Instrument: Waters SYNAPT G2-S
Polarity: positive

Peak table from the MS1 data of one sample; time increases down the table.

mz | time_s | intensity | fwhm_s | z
787.5930 | 358 | 8.0e2 | 70 | -
300.1802 | 358 | 7.3e2 | 37 | -
803.2343 | 358 | 7.1e2 | 61 | -
727.2211 | 358 | 6.3e2 | 29 | -
222.1695 | 358 | 6.0e2 | 99 | -
649.2127 | 358 | 5.4e2 | 40 | -
432.2803 | 358 | 4.3e2 | 29 | -
213.1624 | 358 | 3.3e2 | 29 | -
351.0978 | 358 | 3.1e2 | 20 | -
722.5046 | 363 | 1.3e3 | 37 | -
309.2168 | 363 | 1.3e3 | 90 | -
176.8757 | 363 | 1.1e3 | 20 | -
146.1538 | 363 | 9.0e2 | 20 | -
179.0354 | 363 | 6.9e2 | 57 | -
231.0850 | 363 | 6.5e2 | 29 | -
573.3011 | 363 | 6.3e2 | 49 | -
752.2287 | 363 | 6.2e2 | 65 | -
140.0023 | 363 | 6.0e2 | 62 | -
211.1448 | 363 | 5.6e2 | 123 | -
119.0865 | 363 | 5.6e2 | 152 | -
135.1185 | 363 | 5.4e2 | 20 | -
371.2258 | 363 | 5.0e2 | 49 | -
194.1288 | 363 | 4.4e2 | 29 | -
282.0541 | 363 | 4.4e2 | 24 | -
296.2933 | 363 | 4.2e2 | 21 | -
162.0921 | 363 | 2.8e2 | 33 | -
287.2366 | 366 | 1.8e3 | 29 | -
203.1793 | 366 | 1.7e3 | 17 | -
584.2371 | 366 | 1.3e3 | 13 | -
387.2858 | 366 | 1.1e3 | 20 | -
116.0710 | 366 | 1.1e3 | 54 | -
665.2628 | 366 | 9.7e2 | 20 | -
127.1233 | 366 | 8.5e2 | 17 | -
784.5723 | 366 | 8.3e2 | 61 | -
129.0548 | 366 | 7.3e2 | 32 | -
195.1857 | 366 | 6.3e2 | 168 | -
706.1346 | 366 | 5.6e2 | 29 | -
175.1479 | 366 | 4.7e2 | 29 | -
120.9830 | 366 | 4.3e2 | 29 | -
585.2818 | 371 | 1.6e3 | 32 | -
359.2576 | 371 | 1.5e3 | 21 | -
564.2665 | 371 | 1.4e3 | 29 | -
317.0616 | 371 | 1.3e3 | 29 | -
106.0503 | 371 | 1.0e3 | 20 | -
552.2694 | 371 | 8.6e2 | 20 | 1
635.2581 | 371 | 7.3e2 | 57 | -
619.2849 | 371 | 7.1e2 | 54 | -
330.1852 | 371 | 6.9e2 | 20 | -
347.1830 | 371 | 6.0e2 | 77 | -
261.0362 | 371 | 3.0e2 | 17 | -
283.1012 | 374 | 1.4e3 | 29 | -
611.1756 | 374 | 1.3e3 | 29 | -
155.0104 | 374 | 7.9e2 | 40 | -
707.1314 | 374 | 7.7e2 | 37 | -
441.2392 | 374 | 7.4e2 | 37 | -
129.1026 | 374 | 4.4e2 | 25 | -
310.2186 | 374 | 3.2e2 | 29 | -
185.1292 | 379 | 1.8e3 | 36 | -
637.2713 | 379 | 1.6e3 | 57 | -
153.0406 | 379 | 1.5e3 | 20 | -
498.2805 | 379 | 1.5e3 | 29 | -
235.0130 | 379 | 1.3e3 | 20 | -
802.2496 | 379 | 1.3e3 | 50 | -
283.1152 | 379 | 1.0e3 | 25 | -
219.0366 | 379 | 9.1e2 | 20 | -
421.2702 | 379 | 8.4e2 | 20 | -
599.3171 | 379 | 7.6e2 | 25 | -
561.2794 | 379 | 7.1e2 | 29 | -
810.5853 | 379 | 7.0e2 | 29 | -
290.1951 | 379 | 6.8e2 | 20 | -
688.2080 | 379 | 4.7e2 | 61 | -
283.1218 | 383 | 1.5e3 | 32 | -
304.1326 | 383 | 1.2e3 | 17 | -
178.1440 | 383 | 9.1e2 | 97 | -
781.1405 | 383 | 8.1e2 | 40 | -
268.1476 | 383 | 6.9e2 | 25 | -
148.0975 | 383 | 3.3e2 | 37 | -
597.1044 | 386 | 1.4e3 | 20 | -
595.2792 | 386 | 1.3e3 | 12 | -
296.1173 | 386 | 9.4e2 | 29 | -
224.1279 | 386 | 9.3e2 | 175 | -
635.0580 | 386 | 8.0e2 | 24 | -
619.0849 | 386 | 8.0e2 | 17 | -
322.2114 | 386 | 7.6e2 | 163 | -
215.1389 | 386 | 7.5e2 | 29 | -
172.0973 | 386 | 7.4e2 | 15 | -
581.1303 | 386 | 6.4e2 | 20 | -
154.0863 | 386 | 6.3e2 | 29 | -
197.1281 | 386 | 5.7e2 | 52 | -
188.1280 | 386 | 5.6e2 | 24 | -
280.1896 | 386 | 4.9e2 | 40 | -
195.1139 | 386 | 4.3e2 | 37 | -
476.3045 | 386 | 3.8e2 | 70 | -
721.5045 | 391 | 1.7e3 | 25 | -
313.0516 | 391 | 1.4e3 | 29 | -
393.2391 | 391 | 9.1e2 | 40 | -
346.2218 | 391 | 7.5e2 | 20 | -
192.1028 | 391 | 6.8e2 | 54 | -
429.2387 | 391 | 6.2e2 | 118 | -
241.2353 | 391 | 6.0e2 | 143 | -
